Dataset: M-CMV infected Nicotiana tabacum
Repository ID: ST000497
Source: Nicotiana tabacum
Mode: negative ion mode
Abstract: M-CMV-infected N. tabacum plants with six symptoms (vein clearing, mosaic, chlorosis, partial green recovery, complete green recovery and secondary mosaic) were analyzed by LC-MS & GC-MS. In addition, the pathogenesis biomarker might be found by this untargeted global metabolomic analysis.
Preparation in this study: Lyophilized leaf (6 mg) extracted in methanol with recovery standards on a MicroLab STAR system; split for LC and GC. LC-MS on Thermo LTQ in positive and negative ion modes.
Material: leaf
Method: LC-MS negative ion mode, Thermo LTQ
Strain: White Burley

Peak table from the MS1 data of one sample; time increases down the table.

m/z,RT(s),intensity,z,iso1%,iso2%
769.6,319,9.1e2,-,-,-
919.5,319,8.2e2,-,-,-
272.4,319,8.1e2,-,-,-
305.3,320,2.1e3,-,-,-
477.5,320,1.9e3,-,-,-
641.6,320,1.8e3,-,-,-
967.5,320,1.5e3,-,-,-
808.6,320,1.4e3,-,-,-
480.6,320,1.1e3,-,-,-
640.6,320,1.1e3,-,-,-
846.7,320,2.9e3,-,-,-
845.6,320,2.3e3,-,-,-
740.8,320,1.0e3,-,-,-
400.4,320,2.1e3,-,-,-
282.5,320,1.8e3,-,-,-
952.5,320,1.7e3,-,-,-
148.2,320,1.7e3,-,-,-
261.3,320,1.2e3,-,-,-
901.5,320,1.1e3,-,-,-
539.5,320,1.1e3,-,-,-
856.5,320,8.1e2,-,-,-
647.6,321,3.5e3,-,-,-
279.4,321,3.2e3,-,-,-
604.6,321,2.8e3,1,47,-
371.6,321,2.3e3,-,-,-
474.5,321,2.3e3,-,-,-
392.5,321,2.1e3,-,-,-
929.5,321,1.8e3,-,-,-
232.3,321,1.5e3,-,-,-
489.5,321,1.5e3,-,-,-
439.4,321,1.4e3,-,-,-
306.6,321,1.1e3,-,-,-
740.3,321,1.0e3,-,-,-
927.2,321,9.6e2,-,-,-
668.6,321,9.0e2,-,-,-
756.8,321,3.2e3,-,-,-
613.5,321,2.8e3,-,-,-
389.3,321,1.7e3,-,-,-
960.4,321,1.5e3,-,-,-
207.2,321,1.4e3,-,-,-
